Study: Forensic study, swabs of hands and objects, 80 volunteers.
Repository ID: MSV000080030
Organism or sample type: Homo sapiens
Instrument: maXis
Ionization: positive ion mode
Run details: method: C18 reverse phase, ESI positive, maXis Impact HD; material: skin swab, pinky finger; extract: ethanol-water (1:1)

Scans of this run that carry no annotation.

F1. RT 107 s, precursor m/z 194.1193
major (>30%): 194.1174 181.8735 176.0999 175.1055 168.0249 167.0729 163.0784 163.0505 161.0791 161.0614 147.0289 136.9305 136.0722 135.0482 133.0849 109.0648 98.9515.

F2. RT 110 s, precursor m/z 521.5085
major (>30%): 518.9913 510.0363 508.4931 507.9912 498.4947 498.4685 485.1703 442.5308 436.9491 423.2132 399.8264 335.1627 306.8720 263.0101 257.1404 249.9269 226.2753 169.1242.

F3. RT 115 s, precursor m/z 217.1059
moderate (5-30%): 159.9658 152.9198 97.9908 97.0975. major (>30%): 217.1040 178.9870 175.0357 153.1756 107.0706.

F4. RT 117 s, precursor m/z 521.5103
major (>30%): 507.5047 503.5794 498.9951 498.4969 489.4935 434.8787 417.9142 416.0266 403.1290 396.8989 393.2795 391.1693 370.9881 330.9730 319.1923 300.9017 250.9119 222.9033.

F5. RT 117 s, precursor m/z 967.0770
moderate (5-30%): 941.6979 940.9725 923.0230 904.8901 808.0311 789.9807 758.6042 677.9987 610.1736 547.4171 519.0056 482.8181 454.5086 413.9249 248.9195 225.9229. major (>30%): 922.0033 795.3726.

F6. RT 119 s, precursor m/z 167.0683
moderate (5-30%): 138.0284 96.9625. major (>30%): 162.0012 149.9723 148.0309 143.9959 141.9917 139.9924 139.0485 139.0204 125.9853 123.0844 120.9828 119.9617 109.1001 105.0277 84.9567.

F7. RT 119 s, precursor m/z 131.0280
major (>30%): 113.9612 99.9030 97.0251 95.0866 86.1003.

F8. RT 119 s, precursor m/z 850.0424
moderate (5-30%): 587.5202 451.9441. major (>30%): 850.0540 808.9890 808.0077 805.9362 675.9998 664.5275 596.5360 523.9495 452.9463 391.9378 346.9843 341.7423 319.9528 302.1202 278.9584 227.9293.

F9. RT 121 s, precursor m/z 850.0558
moderate (5-30%): 810.0063 809.0461 808.9935 722.9731 719.4497 702.9258 675.9857 616.4700 607.3826 601.6251 563.9640 515.9938 471.1612 359.9372 354.0143 276.9665. major (>30%): 850.0520 808.0001.

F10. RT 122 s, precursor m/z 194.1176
major (>30%): 174.9911 151.0818 150.0597 149.9575 136.0828 135.0435.

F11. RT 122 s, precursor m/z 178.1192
major (>30%): 159.9734 153.9590 151.0158 141.9561 137.0957 136.0758.

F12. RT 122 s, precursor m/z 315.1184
moderate (5-30%): 174.9148 149.0800. major (>30%): 313.3661 303.1888 280.8707 277.9200 274.9158 247.0725 224.0385 150.0841 149.0563 147.9704 144.9967 95.8811 85.1052.

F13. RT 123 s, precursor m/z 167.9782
moderate (5-30%): 151.0939 144.9991 141.8471 126.9449 121.0265 109.0731 108.0582. major (>30%): 162.0087 149.0435 144.0005 139.9806 139.0428 125.9840 123.1151 95.0498 84.9601.

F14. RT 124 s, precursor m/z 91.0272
major (>30%): 88.5223 88.0237 79.0197 76.0252.

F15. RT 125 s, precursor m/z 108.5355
major (>30%): 106.0346 99.9488 96.0097 88.0051 87.0039 86.0063.

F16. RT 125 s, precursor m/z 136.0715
major (>30%): 136.0703 126.0262 118.9450.

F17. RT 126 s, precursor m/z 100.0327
major (>30%): 97.0284 90.5217.

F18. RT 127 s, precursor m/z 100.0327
moderate (5-30%): 97.1251 97.1094 91.0596. major (>30%): 97.0283 91.0255 88.0256 82.0145.

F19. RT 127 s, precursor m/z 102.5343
moderate (5-30%): 100.0302 97.0281 88.0685 88.0424 87.0844 84.9592 79.0180. major (>30%): 88.0240.

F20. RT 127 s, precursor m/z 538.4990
moderate (5-30%): 526.9843 523.9631 509.9742 503.8027 499.3018 479.2650 442.5024 413.9454 312.0235 267.1567 200.0258. major (>30%): 507.5309 507.4966 498.4867 453.9793 317.6600 285.2757 91.0596.

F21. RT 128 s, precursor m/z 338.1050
moderate (5-30%): 280.0449 277.1483 275.0904 274.9981 257.2426 249.1483 195.1219. major (>30%): 338.1076 334.8719 313.2006 302.9394 298.9117 267.1563 243.0425 210.1020 177.0481 151.0915 147.9558.

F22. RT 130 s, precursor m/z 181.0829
moderate (5-30%): 177.9697 164.9621 162.0066 158.9666 140.9606 134.9764 131.9725 126.9672 97.9829 95.1214. major (>30%): 181.0818 165.0842 159.9933 159.9701 159.0819 147.0769 141.9592 97.9654.

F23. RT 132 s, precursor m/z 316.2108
moderate (5-30%): 255.0317 205.0957 121.0988 99.1138. major (>30%): 316.2145 293.0332 285.1917 281.1174 279.1962 273.0864 272.8565 249.0764 216.1207 207.2078 150.0671 149.0598 143.9693 102.0905.

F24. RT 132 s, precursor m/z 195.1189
moderate (5-30%): 170.9883 136.0597. major (>30%): 195.1207 172.9617 148.0406 148.0189 144.9657 138.0681 136.1756 136.0782 135.0489 134.9443 97.9752.

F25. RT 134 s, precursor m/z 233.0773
major (>30%): 233.0750 208.9683 205.0244 198.1241 192.9345 190.1201 174.9306 162.0114 157.0502 141.0835 127.9660.

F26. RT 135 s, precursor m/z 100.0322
moderate (5-30%): 88.9793 80.5235. major (>30%): 97.0339 88.0245 86.4419 85.5239.

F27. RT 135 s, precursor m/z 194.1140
major (>30%): 176.9743 176.9425 175.0937 167.9837 163.0505 150.0184 136.0712 135.1199 135.0413 134.0383 133.0849 130.9653 128.9778 100.9848 99.0406 97.9909.

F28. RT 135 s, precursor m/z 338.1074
major (>30%): 338.1083 338.1025 335.1742 322.3147 318.9935 315.1882 300.0679 289.0349 281.2274 281.1641 279.0581 279.0182 268.8912 248.8976 243.0117 217.0686 183.1815 179.0510.

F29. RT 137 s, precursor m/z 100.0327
major (>30%): 97.0270 90.5273 88.0255.

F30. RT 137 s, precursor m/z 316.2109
moderate (5-30%): 144.0623 74.8804. major (>30%): 316.2082 306.1310 299.2040 281.0939 248.9351 243.1263 216.1301 212.0515 206.8987 195.2275 176.0867 149.0800 149.0591 131.0653 105.0362 102.0904.

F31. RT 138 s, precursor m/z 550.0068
moderate (5-30%): 522.2756 508.9509 438.3676 288.1026 188.9788. major (>30%): 546.9982 540.5122 536.9788 528.4998 527.0029 526.9741 510.0053 507.9826 454.1228 404.4749 396.0120 295.0612 211.0684.

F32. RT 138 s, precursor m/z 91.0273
moderate (5-30%): 88.5260. major (>30%): 88.2681 88.0228 87.9975 79.5205 79.0164.

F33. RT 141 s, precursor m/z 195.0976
major (>30%): 195.0982 177.1008 177.0121 133.0846 89.0616.

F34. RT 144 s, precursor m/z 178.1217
moderate (5-30%): 173.1472 162.0062 119.0511. major (>30%): 178.1185 150.0110 143.9931 133.0733 132.9839 132.0023 131.9772 115.9718 91.0530.

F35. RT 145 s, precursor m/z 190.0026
moderate (5-30%): 147.9705. major (>30%): 167.9798 150.0866 149.9430 148.9709 139.9807 134.0084 132.9795 125.9994 109.0981.

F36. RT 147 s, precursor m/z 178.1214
major (>30%): 167.0266 139.9171 132.0024 124.9683 119.0511 116.0018 101.0647 95.0847 91.0525.

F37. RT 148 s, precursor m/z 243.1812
moderate (5-30%): 231.1275 226.2217 128.1032. major (>30%): 243.1830 220.9989 214.9269 199.1634 193.1388 184.1701 183.1033 177.1804 175.0278 167.0599 155.0065 123.1138 109.0627 102.0952.

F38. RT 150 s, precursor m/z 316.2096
moderate (5-30%): 299.9438 281.1806 215.1019 153.1412 123.1196. major (>30%): 316.2068 303.0054 291.9757 271.0861 266.9161 242.8970 233.0841 226.9460 204.9219 185.2130 150.0573 149.0556 102.0927.

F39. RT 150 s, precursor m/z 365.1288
moderate (5-30%): 358.2195 321.2198 304.0756 233.0750 208.8678 181.9942. major (>30%): 365.1339 363.2123 363.1804 348.1405 311.1110 286.0079 247.7760 227.9533 222.1323 205.0586 198.0821 193.0339.

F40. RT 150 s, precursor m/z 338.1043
major (>30%): 336.3178 334.2430 331.2153 320.2906 281.0206 265.0746 262.0346 256.0326 255.0824 231.0944 228.9177 205.1952 172.1000 101.0947.

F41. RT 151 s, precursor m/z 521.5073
moderate (5-30%): 507.9963 328.8714 321.9185. major (>30%): 509.9826 507.4901 498.4781 462.2801 457.1271 451.9608 442.5272 405.1950 404.4711 275.1070 265.1522 261.8801 245.0736 229.9143 199.0457.

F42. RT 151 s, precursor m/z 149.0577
major (>30%): 132.0067 130.0092 126.0327 111.0753 105.9607 84.9586.

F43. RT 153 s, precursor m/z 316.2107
moderate (5-30%): 297.0622 278.8188 276.0970 256.0824 229.0681 221.0610 212.9295 208.1071 192.0381 150.0640 133.0504 124.1195 123.1149 107.0686 106.0406. major (>30%): 316.2101 149.0548 102.0940.

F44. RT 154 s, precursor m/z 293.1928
moderate (5-30%): 228.1243 221.9930 217.1241 210.0502 145.0518. major (>30%): 293.1884 277.1749 274.9883 265.1554 246.9725 237.8640 235.0335 223.1348 202.1038 193.1278 179.0801 102.0904 85.0667.

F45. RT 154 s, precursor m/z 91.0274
moderate (5-30%): 91.0254 82.0198 79.0215. major (>30%): 88.0248.

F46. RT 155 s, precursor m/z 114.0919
moderate (5-30%): 101.0767 96.0856. major (>30%): 114.0931.

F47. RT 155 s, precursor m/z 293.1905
moderate (5-30%): 286.1894 275.1960 274.1582 269.9483 259.1689 256.0389 237.1564 234.9482 202.2246 202.1032 123.1117. major (>30%): 293.1879 251.0882 230.0078 207.0989 194.1458 193.1303.

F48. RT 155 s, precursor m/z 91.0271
major (>30%): 88.0225 79.0182.

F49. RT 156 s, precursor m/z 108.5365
moderate (5-30%): 101.9579. major (>30%): 97.0290 88.0274 84.9586.

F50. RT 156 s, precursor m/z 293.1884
moderate (5-30%): 275.1268 253.0609 233.0629 228.1274 226.0813 219.2089 209.0373 203.1078 201.0955 184.1702 145.0486 123.1150 103.0952 102.0899 102.0282. major (>30%): 293.1899 202.1060 193.1375.

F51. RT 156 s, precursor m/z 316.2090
moderate (5-30%): 283.1708 278.2516 274.0694 266.9551 227.0508 193.1306 124.1164 105.0542. major (>30%): 295.1057 278.9583 269.3020 269.1976 237.0584 228.9899 149.0598 143.0929 133.0470 102.0885.

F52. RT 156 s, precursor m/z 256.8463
moderate (5-30%): 233.9863 198.0317 193.1416 184.2053 140.0018 114.1339 111.1130 109.1022 102.0923 101.0567. major (>30%): 256.8490 250.9560 235.0630 193.1693 178.0760 173.1186 123.1174 117.1071.

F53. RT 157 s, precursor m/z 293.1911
moderate (5-30%): 291.1849 265.1523 261.0541 251.1576 250.8490 247.0757 202.1049 200.9715 194.1309 193.1391 162.0798 146.0543 145.0516 128.1055 123.1177 102.0928 101.0567. major (>30%): 293.1913.

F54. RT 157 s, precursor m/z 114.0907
moderate (5-30%): 87.0565. major (>30%): 114.0924.

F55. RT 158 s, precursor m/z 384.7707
moderate (5-30%): 325.2729 317.2243 297.1617 255.0444 240.9893. major (>30%): 384.7651 383.2133 373.2852 341.1253 339.2260 337.7960 313.1938 283.1274 272.0690 261.1023 233.0720 203.1048 102.0901.

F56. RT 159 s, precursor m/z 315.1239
major (>30%): 313.2433 313.1589 303.1891 284.1889 282.1417 259.0987 256.9370 245.0614 229.0774 219.2032 206.0991 191.0122 150.0547 149.0826 149.0569 140.1444 105.0359 102.0865.

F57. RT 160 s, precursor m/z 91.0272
moderate (5-30%): 91.0293 88.1469. major (>30%): 88.0243 79.0168.

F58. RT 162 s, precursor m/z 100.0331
major (>30%): 97.1309 97.0271 97.0094 90.9438 88.0199 79.0189.

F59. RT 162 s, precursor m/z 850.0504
moderate (5-30%): 808.1947 791.4304 675.9926 585.8828 431.9857 431.9444 370.9382 339.9402 254.9649 237.9315 234.9573. major (>30%): 850.0533 809.0107 808.0084 635.9646 340.9562 335.9424 323.9619.

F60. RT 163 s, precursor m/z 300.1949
moderate (5-30%): 279.0978 276.2522 248.9195 245.2324 238.1647 230.1315 217.1184 194.1431 183.0120 165.1054 159.0521 143.0917 123.1122 105.0318. major (>30%): 300.1974 250.1548 216.1199 193.1367.

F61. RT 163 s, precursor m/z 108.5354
moderate (5-30%): 87.0936. major (>30%): 105.0297 97.0291 96.0096 87.0016.

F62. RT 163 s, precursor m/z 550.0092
major (>30%): 540.5189 538.9849 537.4861 531.4838 527.4724 525.9943 519.0081 511.5107 455.9508 433.4952 420.1319 360.9299 318.1951 265.9557 257.0961 145.0638 133.0895 115.9699.

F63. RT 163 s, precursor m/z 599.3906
major (>30%): 597.1576 534.0811 512.0729 504.2934 499.3505 499.3194 460.3077 438.4470 351.6992 319.0396 311.1286 290.2460 286.9643 255.1523 229.9144 216.0096 184.1685 159.0620.

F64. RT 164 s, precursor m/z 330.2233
moderate (5-30%): 291.8230 289.0416 288.0894 282.8766 270.1509 263.0815 242.0644 235.1006 230.1312 225.0305 214.0566 197.0511 94.9161. major (>30%): 330.2231 199.0541 142.0177 123.1130 105.0073.

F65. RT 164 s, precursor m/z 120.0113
moderate (5-30%): 109.9594 106.0324 101.9419 79.9768 79.0409. major (>30%): 120.0123.

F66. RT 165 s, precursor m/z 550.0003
moderate (5-30%): 537.0067 490.1490 402.0639 383.2521 258.9129 165.9365. major (>30%): 540.5089 532.0339 531.4924 528.0294 519.0007 442.4937 431.4859 429.9017 395.4625 294.6892 247.9325 97.9878.

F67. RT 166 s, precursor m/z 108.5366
moderate (5-30%): 99.1216 97.9613. major (>30%): 97.0290 87.0026.

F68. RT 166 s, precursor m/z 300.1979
moderate (5-30%): 295.0236 284.2354 275.2850 272.0491 265.0777 261.0539 257.0290 248.9350 241.1372 241.0631 211.9328 171.0220 161.1194 123.0865 123.0379 102.0944. major (>30%): 300.1984 193.1347.

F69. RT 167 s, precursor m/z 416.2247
moderate (5-30%): 414.2606 361.1564 355.2046 355.0810 343.4200 331.2225 302.9569 159.0721 136.1176 127.1466 124.1164 123.1172. major (>30%): 416.2291 374.2112 242.1395 217.1260 216.1266 213.0485.

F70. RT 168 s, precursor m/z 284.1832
major (>30%): 284.1817 265.8324 257.8233 202.1596 202.1053 197.9729 189.0444 184.1351 172.2252 143.0905 139.0766 137.0585 124.1208 123.1181 103.0750 102.0945 85.0979 83.0855.

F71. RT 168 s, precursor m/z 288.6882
moderate (5-30%): 266.8836. major (>30%): 287.1453 271.1286 266.9096 251.1512 239.1719 227.0417 225.9707 225.2183 220.9370 202.1042 200.0678 193.1361 123.1372 123.1157 102.0898 101.0327 99.0465.

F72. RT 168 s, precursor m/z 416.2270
moderate (5-30%): 381.1300 353.2290 313.1971 286.1018 284.2086 280.0582 266.9224 242.1384 217.1228 202.1039 196.7915 176.0181 159.0619 158.8138 125.1016 123.1159. major (>30%): 416.2274 216.1176.

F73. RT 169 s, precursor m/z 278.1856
major (>30%): 239.0242 236.9236 235.9943 233.1223 228.1272 216.1284 212.1585 205.0926 202.1043 179.1187 171.1219 165.0899 159.0644 159.0143 152.0214 123.1261 123.0467 101.0247.

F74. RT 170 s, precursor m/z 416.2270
moderate (5-30%): 351.0763 336.9373 331.0231 309.9055 285.7789 284.1895 271.0726 242.1320 228.1192 217.1224 195.0217 177.1088 176.0944 102.0943 99.0345. major (>30%): 416.2283 216.1227 202.1071.
